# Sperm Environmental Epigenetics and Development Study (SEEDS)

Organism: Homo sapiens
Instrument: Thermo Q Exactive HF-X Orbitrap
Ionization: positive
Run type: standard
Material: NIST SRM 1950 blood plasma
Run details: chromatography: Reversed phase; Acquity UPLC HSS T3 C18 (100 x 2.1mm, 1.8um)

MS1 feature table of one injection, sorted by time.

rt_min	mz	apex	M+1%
7.29	143.0698	1.7e5	-
7.31	151.0054	1.1e7	-
7.31	221.0786	8.6e5	-
7.31	164.9903	2.1e5	-
7.31	177.0888	2.0e5	-
7.34	217.1072	1.6e6	-
7.34	143.0340	7.6e5	-
7.34	251.0890	5.5e5	-
7.34	173.0810	5.3e5	-
7.34	141.0902	4.0e5	-
7.34	155.0703	2.7e5	-
7.34	123.0555	1.6e5	-
7.34	128.0820	1.6e5	-
7.37	84.9597	9.3e6	-
7.37	127.0347	6.7e6	-
7.37	194.1153	3.2e6	-
7.37	226.1414	1.7e6	-
7.37	149.0030	1.3e6	-
7.37	123.0442	7.0e5	-
7.37	172.1333	6.5e5	-
7.37	141.0026	5.4e5	-
7.37	186.9912	1.7e5	-
7.37	467.8744	1.7e5	-
7.39	102.9704	2.5e6	-
7.39	126.0551	5.2e5	-
7.42	437.2358	2.3e6	-
7.42	143.0701	1.6e5	-
7.45	146.0602	5.2e5	-
7.47	199.0942	9.4e5	-
7.47	120.0809	6.3e5	-
7.52	84.9598	9.0e6	-
7.52	91.0391	7.6e6	-
7.52	241.0683	4.8e6	-
7.52	105.0732	7.8e5	-
7.52	143.0340	7.0e5	-
7.52	181.0494	4.2e5	-
7.52	221.1148	1.9e5	-
7.55	172.0327	3.0e6	-
7.55	412.2096	1.1e6	-
7.55	205.0120	6.6e5	-
7.55	217.0320	4.2e5	-
7.55	137.0594	2.5e5	-
7.55	298.0818	1.9e5	-
7.55	152.9605	1.6e5	-
7.55	152.9473	1.5e5	-
7.55	156.0330	1.4e5	-
7.58	201.0238	3.6e5	-
7.58	143.0695	1.7e5	-
7.58	112.0758	1.4e5	-
7.60	128.1072	4.8e5	-
7.60	150.0891	3.3e5	-
7.60	201.0734	1.7e5	-
7.60	184.9734	1.4e5	-
7.63	148.0023	1.9e5	-
7.63	120.0558	1.5e5	-
7.65	116.9842	9.2e5	-
7.65	126.0551	5.2e5	-
7.65	173.0254	2.7e5	-
7.65	231.0476	2.3e5	-
7.65	308.9359	2.0e5	-
7.65	207.9666	2.0e5	-
7.65	143.0702	1.8e5	-
7.65	177.0887	1.6e5	-
7.65	115.0504	1.5e5	-
7.65	293.9347	1.5e5	-
7.65	135.9929	1.3e5	-
7.68	197.0785	6.9e6	-
7.68	203.1278	1.1e6	-
7.68	189.1122	6.8e5	-
7.68	245.0697	6.0e5	-
7.68	157.0860	3.6e5	-
7.68	151.0453	3.3e5	-
7.68	213.0007	1.9e5	-
7.68	160.1334	1.7e5	-
7.71	219.0314	1.4e5	-
7.73	149.0029	1.2e6	-
7.73	271.1151	6.7e5	-
7.73	179.1043	6.5e5	-
7.76	221.0785	2.4e5	-
7.79	87.0805	9.0e6	-
7.79	127.0347	6.6e6	-
7.79	143.0340	6.4e5	-
7.79	154.0476	1.7e5	-
7.79	173.0359	1.4e5	-
7.81	164.9871	1.3e6	-
7.81	356.2067	5.5e5	-
7.81	151.0731	4.7e5	-
7.81	129.0912	4.2e5	-
7.81	139.0698	3.9e5	-
7.81	139.0481	2.3e5	-
7.81	113.0962	2.3e5	-
7.81	174.0004	2.0e5	-
7.81	197.1159	1.9e5	-
7.81	137.9930	1.7e5	-
7.84	95.0856	1.3e6	-
7.86	213.1098	1.8e6	-
7.86	116.9841	9.3e5	-
7.86	173.1174	4.4e5	-
7.86	285.1308	3.4e5	-
7.86	229.0748	2.7e5	-
